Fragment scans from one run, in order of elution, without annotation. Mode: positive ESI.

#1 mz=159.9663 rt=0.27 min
MZ, Abund
88.9230, 523
113.9611, 619
133.9704, 595
141.9556, 999
149.0606, 595
151.9541, 500
159.9656, 690

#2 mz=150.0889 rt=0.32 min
MZ, Abund
105.0203, 53
135.0668, 199
150.0897, 999

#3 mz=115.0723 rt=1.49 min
MZ, Abund
90.9445, 92
97.0593, 450
115.0736, 999

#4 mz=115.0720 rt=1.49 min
MZ, Abund
74.9237, 70
90.9423, 57
91.9337, 57
97.0600, 579
115.0739, 999

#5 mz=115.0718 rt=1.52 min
MZ, Abund
97.0587, 183
98.0750, 69
115.0718, 999

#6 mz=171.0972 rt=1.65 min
MZ, Abund
88.0090, 97
129.9992, 77
131.9289, 85
131.9495, 73
143.9989, 102
171.0957, 999

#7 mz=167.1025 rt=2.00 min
MZ, Abund
84.9534, 205
93.0167, 152
112.0619, 114
113.0179, 84
115.9590, 114
121.0307, 87
124.0866, 103
125.9812, 72
141.9460, 65
145.9691, 42
148.0175, 76
149.0228, 68
149.1168, 118
152.9985, 72
161.0448, 125
162.0050, 80
164.0950, 91
167.1013, 999

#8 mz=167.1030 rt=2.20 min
MZ, Abund
84.9557, 108
105.0262, 20
111.0723, 17
116.0053, 28
121.0960, 52
125.9820, 29
126.0437, 47
130.0081, 51
140.9516, 39
143.9952, 108
147.0359, 57
149.0095, 25
159.2005, 48
162.0079, 60
167.1032, 999

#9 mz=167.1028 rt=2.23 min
MZ, Abund
84.9515, 161
89.0548, 67
125.9830, 158
143.9955, 101
156.9439, 77
161.0071, 57
164.9856, 74
167.1015, 999

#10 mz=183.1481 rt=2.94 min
MZ, Abund
101.9617, 65
113.9537, 53
128.9474, 43
141.9538, 148
143.9983, 72
144.9925, 57
151.0633, 55
152.0218, 79
156.1369, 980
157.1120, 48
157.1427, 76
159.9338, 60
159.9658, 361
169.0242, 55
172.9889, 53
173.0737, 62
177.0064, 53
177.0266, 108
180.2090, 50
183.1463, 999

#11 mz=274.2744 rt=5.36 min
MZ, Abund
88.0708, 180
106.0859, 65
163.0777, 87
170.9629, 54
238.0213, 115
249.0963, 83
256.2594, 170
267.9848, 87
274.2763, 999

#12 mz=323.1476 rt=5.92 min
MZ, Abund
174.0704, 74
219.9670, 136
247.9956, 57
256.9363, 96
265.0963, 65
268.1966, 30
282.9076, 52
300.9155, 60
323.1501, 999

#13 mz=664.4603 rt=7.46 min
MZ, Abund
89.0549, 81
121.0634, 45
121.0936, 50
133.0818, 41
133.1019, 74
147.0779, 165
150.0675, 76
165.0887, 67
167.1014, 64
177.1106, 95
208.9549, 43
217.1549, 60
233.1720, 67
233.1971, 81
235.1869, 60
252.8990, 50
277.2177, 141
278.1918, 45
278.2202, 72
295.8879, 41
305.2459, 57
321.2444, 45
402.9035, 48
437.0723, 55
526.2692, 81
647.4288, 200
648.4589, 38
664.4680, 999

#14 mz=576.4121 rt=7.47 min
MZ, Abund
89.0557, 310
121.0598, 182
133.0809, 162
147.0785, 56
165.0947, 49
169.0169, 41
177.1048, 61
195.1265, 56
199.1125, 58
209.1319, 65
220.9354, 68
221.1335, 49
233.1819, 344
249.9293, 41
254.9688, 56
259.2084, 51
271.1472, 44
275.1957, 87
277.2195, 196
321.2170, 44
321.2430, 53
365.3011, 58
375.1198, 44
375.2636, 49
451.2061, 46
559.3867, 276
560.3837, 61
576.4166, 999

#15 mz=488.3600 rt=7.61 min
MZ, Abund
89.0546, 170
121.0619, 113
133.0819, 105
133.1044, 26
134.0876, 31
145.1039, 21
147.0765, 38
149.1255, 24
163.1224, 25
165.0903, 180
166.0813, 22
177.1112, 63
209.1181, 32
221.1420, 25
233.1882, 179
265.1432, 20
271.1501, 20
272.1586, 23
277.1879, 33
277.2169, 195
359.2074, 194
360.2201, 25
471.3350, 999
472.3371, 111
473.3399, 42
474.3519, 26
488.3632, 710

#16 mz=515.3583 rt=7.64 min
MZ, Abund
89.0574, 271
104.0544, 68
107.0716, 149
121.0650, 145
133.0856, 291
149.0920, 68
150.0646, 152
165.0611, 97
165.0885, 71
177.1113, 242
185.9451, 65
209.1180, 91
214.9530, 71
221.1363, 71
233.1898, 194
239.1447, 71
253.1460, 123
256.1815, 74
259.1030, 74
277.2126, 291
321.2477, 197
365.2737, 107
365.3244, 71
403.2319, 456
404.2466, 68
458.5326, 91
511.3158, 91
515.3633, 999

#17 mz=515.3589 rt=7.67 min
MZ, Abund
89.0536, 317
121.0638, 168
122.0627, 80
133.0800, 293
147.0787, 69
148.0709, 85
155.0943, 53
165.0358, 75
165.0879, 107
177.1083, 117
209.1212, 91
233.1933, 282
234.1927, 69
253.1439, 75
277.0665, 53
277.2143, 200
303.2285, 59
315.1886, 67
321.2461, 139
403.2284, 285
405.2283, 85
409.2906, 101
427.2958, 93
452.7736, 61
453.7642, 80
488.1878, 64
508.8511, 133
515.3640, 999

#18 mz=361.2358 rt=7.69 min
MZ, Abund
90.9715, 104
102.9644, 151
184.9654, 179
189.0421, 61
226.0954, 94
270.8572, 80
282.0049, 151
310.9943, 61
343.1893, 52
361.2343, 999

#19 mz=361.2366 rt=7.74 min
MZ, Abund
189.0396, 64
207.0543, 48
207.1208, 120
239.0581, 92
277.0883, 64
294.1090, 88
321.1782, 72
359.2302, 56
361.2398, 999

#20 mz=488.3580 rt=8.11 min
MZ, Abund
87.0390, 72
89.0553, 415
121.0622, 321
133.0854, 443
149.1295, 72
165.0913, 327
177.1098, 138
191.1075, 80
232.1276, 80
233.1871, 481
234.1940, 105
259.2070, 97
273.1899, 94
277.2166, 213
278.2271, 97
293.2030, 69
359.1646, 69
359.2053, 299
360.1872, 72
377.2299, 83
427.0232, 91
471.3340, 606
472.2500, 108
472.3398, 202
474.2861, 80
486.7777, 80
486.8122, 83
488.3627, 999

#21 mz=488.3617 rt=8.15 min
MZ, Abund
87.0386, 51
89.0555, 90
121.0606, 164
133.0828, 254
135.0778, 64
147.0787, 78
165.0885, 125
207.0124, 43
209.1184, 57
221.1369, 47
233.1988, 59
239.1359, 45
245.0241, 45
265.1801, 59
277.2170, 193
297.1638, 45
315.1770, 49
359.1685, 47
359.2101, 433
361.2017, 78
414.4926, 41
471.3361, 999
472.3353, 76
473.3442, 66
474.3327, 47
481.4722, 43
483.4979, 41
488.3634, 895

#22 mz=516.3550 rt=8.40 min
MZ, Abund
103.0511, 30
121.0644, 59
133.0786, 45
147.0806, 38
165.0918, 46
168.9314, 28
177.1077, 97
209.1178, 27
209.8524, 31
219.1203, 27
221.1419, 67
233.1885, 92
259.2159, 28
260.2112, 32
271.1474, 31
277.1638, 29
277.2144, 115
322.2427, 30
359.2065, 173
371.4597, 52
403.2311, 77
454.8217, 27
471.3290, 84
472.0965, 33
486.8451, 33
493.3154, 45
508.8542, 29
516.3527, 999

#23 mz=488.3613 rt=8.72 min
MZ, Abund
80.0481, 37
89.0552, 184
111.0670, 39
113.1282, 35
120.0505, 39
121.0628, 58
133.0843, 141
147.0838, 39
151.1000, 44
165.0932, 54
177.1084, 145
209.1148, 85
221.1346, 85
233.1867, 137
243.2163, 37
253.1391, 61
271.1629, 47
277.2182, 229
321.2437, 61
338.9078, 44
359.2038, 335
360.2119, 61
412.0505, 49
471.3321, 958
472.2886, 40
472.3376, 294
473.3521, 43
488.3623, 999

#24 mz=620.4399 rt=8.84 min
MZ, Abund
87.0413, 25
89.0557, 73
93.0674, 16
121.0623, 66
133.0818, 114
133.1017, 30
147.0751, 17
149.0938, 24
165.0946, 36
170.9454, 18
177.1163, 32
192.1158, 24
195.1078, 16
233.1886, 79
234.2018, 19
259.2068, 30
277.2198, 121
278.2237, 30
279.2185, 17
341.9271, 17
348.1246, 17
409.2975, 26
419.2206, 19
482.8306, 18
491.2900, 29
603.4174, 221
604.4280, 23
620.4424, 999

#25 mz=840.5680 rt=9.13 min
MZ, Abund
89.0481, 40
121.0623, 80
165.0916, 210
177.1258, 107
199.0906, 60
211.0954, 53
221.0411, 67
233.1880, 200
234.1958, 47
248.2006, 90
263.1502, 63
266.9005, 84
295.9057, 97
306.1292, 84
321.2166, 110
353.1992, 50
372.8809, 77
502.9343, 40
538.8080, 57
656.6686, 77
737.6403, 53
747.0258, 53
773.4386, 43
774.4368, 43
824.0726, 74
824.5215, 50
824.5739, 43
840.5687, 999

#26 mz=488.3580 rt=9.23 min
MZ, Abund
89.0557, 157
103.0420, 59
121.0635, 236
122.0657, 61
127.0344, 64
133.0833, 216
136.0681, 52
147.0788, 125
164.1160, 106
165.0877, 49
166.0912, 157
209.0017, 52
233.1866, 167
277.1402, 52
277.2147, 177
359.2060, 420
360.2239, 101
365.2779, 64
467.4167, 49
471.3335, 962
472.3399, 137
473.1455, 52
473.3566, 98
485.1329, 110
485.7782, 96
486.0836, 69
486.1200, 137
488.3630, 999

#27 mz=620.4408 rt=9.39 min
MZ, Abund
89.0572, 145
121.0635, 82
122.0613, 21
133.0816, 159
134.0835, 23
147.0790, 69
149.0921, 45
150.0633, 33
163.1091, 23
165.0891, 56
177.1121, 43
218.0779, 30
233.1918, 63
234.1935, 27
277.2184, 136
278.2184, 47
279.2090, 24
303.2295, 33
321.2318, 25
321.2554, 27
347.2635, 27
375.2078, 23
447.4940, 31
581.3751, 25
603.4146, 181
604.3683, 31
604.4233, 44
620.4414, 999

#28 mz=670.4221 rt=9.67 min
MZ, Abund
91.0621, 34
121.0632, 24
147.0752, 24
171.0569, 24
215.0835, 36
219.1726, 24
226.9563, 26
232.0488, 22
234.1920, 58
287.1293, 28
303.1164, 28
315.1754, 24
331.1942, 25
391.1897, 66
394.2362, 29
394.8601, 36
421.2253, 36
435.2208, 55
436.2279, 25
463.2449, 30
475.1728, 24
479.1794, 25
554.3101, 42
597.3275, 38
654.3029, 24
667.4902, 29
668.0742, 24
670.4249, 999

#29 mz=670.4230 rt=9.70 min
MZ, Abund
127.0344, 42
142.0553, 42
155.0653, 77
177.1110, 24
188.0565, 25
203.0812, 27
215.0879, 25
233.1837, 37
236.2014, 33
243.1245, 71
259.0994, 27
277.2394, 30
323.0219, 28
331.1767, 89
348.1694, 29
415.8064, 36
419.2180, 76
421.1986, 30
460.8882, 29
487.0523, 29
561.0323, 28
580.9457, 37
598.3499, 27
604.8004, 28
612.7642, 33
667.4654, 51
667.4991, 75
670.4199, 999

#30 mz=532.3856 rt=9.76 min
MZ, Abund
89.0559, 203
93.0669, 45
121.0626, 94
133.0811, 243
163.1077, 21
165.0930, 112
177.1120, 65
195.1234, 21
201.0749, 25
209.1131, 22
233.1897, 162
261.2175, 28
277.2167, 141
278.2169, 76
279.1568, 27
287.1567, 36
403.2367, 123
427.3218, 22
470.2783, 27
475.0764, 32
515.3598, 606
515.4157, 44
515.5125, 29
516.3563, 89
517.3669, 44
518.3721, 27
525.9421, 24
532.3894, 999

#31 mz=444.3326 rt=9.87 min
MZ, Abund
89.0551, 113
90.0591, 83
121.0588, 215
133.0802, 109
139.0750, 140
147.0805, 72
155.0931, 143
156.0619, 98
159.1143, 45
165.0856, 72
177.1110, 83
183.0987, 102
209.0933, 53
209.1170, 147
215.0874, 98
219.7767, 98
233.1882, 260
253.1419, 68
255.1401, 124
277.2189, 90
292.1566, 132
315.1731, 569
316.1764, 124
400.9771, 57
427.3076, 999
428.3020, 128
429.3037, 87
444.3352, 829

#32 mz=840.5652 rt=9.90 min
MZ, Abund
87.0390, 65
89.0564, 150
93.0660, 62
117.0745, 76
121.0603, 82
122.0654, 74
133.0643, 54
133.0892, 175
161.1213, 59
165.0881, 57
191.1053, 99
199.0877, 65
233.1809, 119
259.2019, 127
260.2009, 136
277.2207, 376
319.2288, 57
321.2410, 82
371.2235, 79
392.9018, 62
428.7932, 82
604.8018, 71
671.7760, 68
809.0195, 57
823.5441, 65
824.5464, 161
837.7297, 57
840.5704, 999

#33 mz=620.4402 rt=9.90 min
MZ, Abund
87.0391, 19
89.0549, 166
121.0617, 89
133.0836, 150
147.0800, 70
149.0937, 19
161.1224, 19
165.0886, 36
175.0967, 19
176.1081, 23
177.1128, 65
178.1156, 26
206.9299, 19
209.1140, 41
233.1906, 161
234.1937, 32
277.2162, 196
278.2196, 85
279.2256, 18
323.2276, 17
369.1653, 22
511.5269, 18
515.3676, 19
529.5568, 18
603.4133, 307
604.4214, 78
605.4178, 31
620.4414, 999

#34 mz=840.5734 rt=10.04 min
MZ, Abund
89.0499, 161
90.0608, 66
121.0558, 62
127.0347, 95
133.0838, 344
148.0799, 70
149.0831, 66
156.9071, 73
158.9669, 102
177.1122, 293
191.1057, 73
233.1913, 304
234.1942, 80
237.1291, 80
255.1637, 91
274.1416, 70
277.2159, 187
278.2377, 172
303.2457, 66
321.2427, 227
573.8688, 80
579.3506, 179
595.3264, 66
715.4688, 84
773.4692, 84
823.5546, 106
824.5625, 113
840.5732, 999

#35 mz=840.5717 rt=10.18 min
MZ, Abund
89.0561, 180
133.0832, 27
159.1215, 36
164.0666, 18
177.1278, 18
179.1294, 17
233.1924, 66
233.2214, 23
265.1140, 20
275.1841, 26
277.2201, 96
283.1769, 23
291.1416, 22
303.2282, 20
306.1385, 22
315.2707, 19
321.2502, 41
327.1955, 28
430.0539, 21
467.3185, 26
567.6932, 19
588.8441, 19
766.4077, 18
773.3954, 19
823.5432, 97
824.5546, 34
825.4963, 20
840.5762, 999

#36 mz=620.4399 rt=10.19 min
MZ, Abund
89.0554, 159
121.0621, 55
131.0668, 21
133.0843, 137
147.0793, 59
149.0923, 17
150.0690, 16
165.0886, 47
167.1037, 13
177.1120, 62
191.1139, 16
211.1344, 13
231.2083, 13
232.1742, 30
233.1905, 240
234.1912, 38
252.9364, 13
259.2059, 20
277.2178, 166
278.2254, 28
287.1488, 14
299.1777, 13
491.2950, 29
583.3443, 18
603.4165, 196
604.4185, 69
605.4072, 22
620.4426, 999

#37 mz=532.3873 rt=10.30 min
MZ, Abund
89.0563, 192
103.0523, 21
121.0620, 101
122.0736, 18
133.0818, 82
133.1022, 31
135.0640, 19
147.0762, 35
150.0664, 24
165.0897, 114
177.1116, 68
209.1151, 46
211.1309, 21
221.1363, 35
233.1915, 133
234.2064, 34
235.2049, 18
253.1451, 42
277.2155, 114
278.2250, 22
298.1584, 27
321.2438, 51
403.2372, 91
404.2343, 36
409.2941, 22
515.3610, 550
516.3669, 88
532.3882, 999

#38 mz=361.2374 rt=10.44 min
MZ, Abund
89.0569, 463
182.8915, 585
184.8784, 999
267.2652, 317
341.2822, 536

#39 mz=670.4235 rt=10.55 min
MZ, Abund
90.9734, 27
119.0251, 20
133.0842, 19
168.1066, 27
169.8880, 24
171.0656, 33
173.0776, 22
185.0733, 29
199.0665, 19
199.0844, 22
215.0775, 20
233.1796, 39
244.1193, 20
246.1097, 29
302.1643, 25
304.1444, 34
310.1404, 24
347.1629, 32
375.1956, 34
419.2238, 24
420.2092, 20
435.1982, 23
500.2896, 23
597.3175, 22
632.6989, 23
666.4782, 30
667.4660, 63
670.4182, 999

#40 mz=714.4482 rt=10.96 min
MZ, Abund
89.0532, 29
136.0784, 34
149.0707, 35
155.0649, 44
171.0612, 37
172.0683, 26
183.0925, 23
185.0701, 27
199.0911, 44
199.9097, 26
227.1251, 38
229.1063, 29
270.1338, 23
287.1471, 59
303.1401, 48
391.2023, 34
463.2538, 54
465.2751, 25
479.2547, 40
480.2476, 37
603.4301, 27
641.3542, 60
710.1960, 33
710.4939, 104
711.2057, 25
711.5072, 44
712.4465, 29
714.4505, 999

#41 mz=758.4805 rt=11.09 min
MZ, Abund
89.0550, 27
155.0645, 48
163.1048, 24
171.0627, 26
183.1000, 40
203.8756, 25
215.0786, 25
271.1487, 25
277.2246, 35
287.1404, 33
302.1114, 26
311.0969, 33
333.9482, 26
347.1704, 24
414.9076, 32
422.2405, 23
463.2452, 32
473.2925, 30
685.3740, 93
699.3920, 37
737.5065, 44
747.1328, 24
754.4880, 81
754.5321, 61
755.4863, 30
755.5326, 119
756.0979, 29
758.4726, 999

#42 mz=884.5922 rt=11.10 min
MZ, Abund
89.0546, 181
121.0628, 75
133.0824, 80
135.0714, 53
161.0916, 63
165.0928, 55
177.1192, 78
184.8851, 78
191.1068, 55
211.1253, 58
227.1207, 60
233.1868, 244
247.2104, 53
265.9617, 63
277.2141, 208
321.2416, 53
353.2106, 80
463.2393, 83
485.2658, 70
539.2685, 55
602.3170, 53
625.3870, 123
625.8845, 78
669.4166, 105
713.4456, 60
823.5323, 73
868.5807, 65
884.5955, 999

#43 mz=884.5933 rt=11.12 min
MZ, Abund
87.0325, 96
89.0562, 248
119.0473, 138
121.0601, 145
132.0648, 90
133.0799, 183
155.0278, 90
177.1070, 76
185.0828, 79
227.1420, 114
233.1887, 338
241.0736, 96
246.9958, 79
259.2170, 76
277.2177, 269
278.2224, 207
321.2430, 127
337.8810, 83
348.2039, 90
364.2617, 76
419.2124, 79
713.4531, 196
746.7007, 79
825.1518, 76
845.5992, 121
867.5544, 90
868.5530, 79
884.5951, 999

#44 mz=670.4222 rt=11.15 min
MZ, Abund
147.0800, 15
155.0632, 28
183.0908, 30
188.0673, 15
199.0930, 25
200.1020, 16
211.1376, 14
215.0880, 27
246.1087, 16
262.1022, 21
287.1487, 18
315.1812, 25
347.1682, 43
387.2240, 16
391.1947, 18
419.2257, 54
421.2152, 14
435.2445, 16
466.2049, 15
558.2941, 22
630.5644, 18
649.4478, 22
666.4811, 33
667.4206, 21
667.4808, 18
667.6692, 17
670.4227, 999

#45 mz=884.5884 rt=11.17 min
MZ, Abund
89.0560, 261
121.0507, 94
133.0803, 307
161.1377, 82
177.1028, 149
179.1338, 58
207.0953, 82
209.1148, 58
216.1017, 73
233.1691, 79
233.1846, 103
234.1955, 134
235.1446, 140
237.1356, 82
259.2161, 143
267.1807, 70
277.2030, 61
309.1940, 118
379.1046, 55
550.8734, 64
647.8849, 64
713.4462, 155
750.6735, 76
801.4885, 103
813.8983, 64
845.5273, 67
880.5082, 70
884.5955, 999

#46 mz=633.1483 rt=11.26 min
MZ, Abund
157.0833, 56
167.0363, 66
223.0598, 73
224.0571, 58
225.0499, 163
243.1529, 76
271.9782, 78
284.8151, 66
285.0117, 88
286.0117, 141
287.0037, 97
299.0604, 175
300.0571, 97
301.0669, 76
313.8425, 56
335.2218, 56
343.1835, 54
356.0768, 105
357.0601, 85
361.0698, 68
371.0951, 134
372.0989, 144
373.1054, 205
408.2155, 63
442.7348, 61
500.4796, 78
630.3907, 56
633.1500, 999

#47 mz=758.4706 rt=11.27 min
MZ, Abund
127.0476, 19
133.0855, 56
156.0583, 28
165.0987, 21
171.0623, 24
218.0758, 37
233.1981, 25
235.2025, 24
243.1301, 19
246.1077, 20
250.9860, 28
271.1514, 25
279.1693, 23
287.1491, 29
331.1725, 32
375.1962, 49
419.2336, 43
507.2514, 22
523.2703, 40
528.9268, 22
685.3837, 32
686.3928, 22
699.3872, 46
737.4836, 29
752.6693, 20
754.5225, 94
755.5273, 61
758.4733, 999

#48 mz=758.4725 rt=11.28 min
MZ, Abund
89.0562, 24
133.0800, 29
147.0757, 35
165.0892, 22
171.0437, 31
246.1079, 34
273.1254, 26
287.1467, 28
315.1844, 26
331.1638, 26
347.1687, 30
375.2011, 26
387.7645, 29
391.1950, 26
419.2265, 35
435.2073, 27
479.2414, 49
494.3277, 24
507.2778, 57
564.2427, 22
665.4028, 29
674.8643, 26
686.3881, 35
746.2697, 29
754.5336, 85
755.5327, 67
756.8376, 39
758.4744, 999

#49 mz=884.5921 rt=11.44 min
MZ, Abund
89.0570, 212
121.0592, 37
133.0839, 149
135.1127, 37
177.1095, 72
191.1025, 37
199.0909, 39
217.1725, 42
233.1934, 127
245.1385, 46
253.0688, 41
259.1882, 48
259.2080, 42
286.8424, 42
288.1462, 42
311.2792, 42
320.9627, 48
508.2929, 46
669.4129, 94
678.7663, 41
711.4587, 44
713.3752, 42
713.4443, 74
757.4538, 41
845.5060, 65
867.5782, 92
868.5769, 95
884.5945, 999

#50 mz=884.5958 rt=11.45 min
MZ, Abund
89.0542, 225
121.0649, 225
131.0677, 238
133.0839, 459
135.0791, 104
148.0658, 87
165.0917, 130
209.1120, 112
221.1365, 272
233.1893, 459
259.1978, 117
260.1966, 95
277.2138, 661
278.2153, 125
303.2430, 190
329.0568, 108
331.1794, 91
375.1852, 147
419.2164, 91
460.7087, 138
474.6585, 91
490.8466, 91
713.4506, 368
714.4520, 125
835.4583, 95
841.4405, 95
867.5784, 160
884.5945, 999

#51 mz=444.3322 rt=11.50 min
MZ, Abund
87.0396, 88
89.0559, 252
115.0528, 50
121.0605, 169
133.0840, 240
135.0779, 63
139.0744, 66
145.0972, 53
147.0772, 93
150.0964, 81
163.8986, 81
165.0869, 71
209.1180, 45
227.1297, 45
233.1883, 310
239.1522, 68
277.2119, 192
287.1806, 63
303.2305, 50
315.1245, 58
315.1797, 795
316.1816, 93
318.1906, 55
356.9145, 61
396.2095, 48
427.3096, 999
428.3069, 351
440.8851, 63

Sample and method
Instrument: maXis 4G
Run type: blank
Project: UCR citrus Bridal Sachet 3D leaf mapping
